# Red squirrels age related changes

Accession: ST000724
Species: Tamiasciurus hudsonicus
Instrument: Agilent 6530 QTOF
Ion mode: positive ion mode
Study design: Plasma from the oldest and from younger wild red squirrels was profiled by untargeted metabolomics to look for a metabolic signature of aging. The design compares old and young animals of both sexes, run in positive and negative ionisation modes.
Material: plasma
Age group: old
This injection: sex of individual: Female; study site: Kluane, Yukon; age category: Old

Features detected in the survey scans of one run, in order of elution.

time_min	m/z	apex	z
23.27	483.347	7.3e3	1
23.28	133.930	4.7e3	-
23.28	758.540	2.9e3	-
23.28	406.758	2.7e3	-
23.28	619.300	3.0e3	-
23.29	678.530	4.0e3	1
23.29	434.265	3.9e3	-
23.29	440.271	3.2e3	-
23.29	694.496	2.8e3	-
23.29	144.065	2.7e3	-
23.30	433.269	1.2e4	-
23.30	383.399	8.2e3	1
23.30	188.649	7.8e3	2
23.30	422.296	6.9e3	-
23.30	369.378	4.9e3	-
23.30	396.258	4.7e3	-
23.30	209.162	3.3e3	-
23.30	440.268	3.3e3	-
23.31	419.293	3.6e3	-
23.32	602.417	1.3e4	-
23.32	630.365	1.2e4	1
23.32	408.245	8.9e3	-
23.32	349.243	6.8e3	-
23.32	538.390	5.9e3	1
23.32	309.695	5.5e3	2
23.32	451.340	4.6e3	-
23.32	410.238	3.4e3	1
23.32	413.275	3.3e3	-
23.33	614.372	1.3e4	1
23.33	818.589	7.7e3	1
23.33	553.406	6.2e3	1
23.33	519.367	4.1e3	-
23.33	683.460	3.0e3	-
23.33	593.404	2.9e3	-
23.33	787.038	2.6e3	-
23.33	630.369	1.5e4	1
23.33	401.341	1.4e4	1
23.33	423.322	1.3e4	-
23.33	661.457	8.1e3	-
23.33	800.574	4.4e3	1
23.33	822.560	3.9e3	-
23.33	794.538	3.9e3	-
23.33	786.552	3.5e3	1
23.34	687.551	7.5e3	1
23.34	527.340	5.3e3	-
23.34	650.458	3.5e3	2
23.34	658.969	3.4e3	2
23.35	362.307	1.7e4	1
23.35	192.117	7.6e3	-
23.36	661.952	6.4e3	2
23.36	628.430	5.9e3	1
23.36	483.346	4.1e3	-
23.36	322.702	3.9e3	-
23.36	708.466	3.6e3	2
23.37	606.450	1.3e4	1
23.37	343.262	9.7e3	1
23.37	180.117	9.6e3	2
23.37	838.559	8.2e3	1
23.38	664.437	7.9e3	2
23.38	686.450	5.2e3	2
23.38	642.424	1.1e4	2
23.38	617.932	5.5e3	2
23.38	427.764	5.2e3	2
23.38	639.945	4.4e3	2
23.39	620.411	1.4e4	2
23.39	271.263	7.7e3	-
23.39	453.334	7.0e3	1
23.39	524.373	5.0e3	-
23.39	802.593	4.1e3	1
23.39	548.817	3.5e3	-
23.39	337.272	3.2e3	-
23.39	496.343	2.6e3	-
23.39	883.535	2.6e3	-
23.40	598.398	1.6e4	2
23.40	155.111	1.2e4	2
23.40	290.238	1.1e4	2
23.40	196.136	6.8e3	2
23.40	517.339	6.2e3	-
23.40	595.918	5.5e3	2
23.40	310.750	4.4e3	-
23.40	293.245	4.4e3	-
23.40	425.362	2.9e3	-
23.40	597.387	2.8e3	-
23.40	518.336	2.7e3	-
23.41	576.385	1.4e4	2
23.41	772.550	8.7e3	1
23.41	573.905	5.2e3	2
23.41	815.567	3.3e3	2
23.41	673.534	2.9e3	1
23.42	554.373	1.4e4	2
23.42	551.893	5.0e3	-
23.42	997.702	2.7e3	-
23.42	405.751	2.6e3	-
23.43	532.359	1.3e4	2
23.43	529.879	4.8e3	2
23.43	719.564	3.6e3	1
23.43	734.895	3.6e3	2
23.43	679.480	3.2e3	2
23.43	579.417	2.7e3	-
23.43	510.346	1.4e4	2
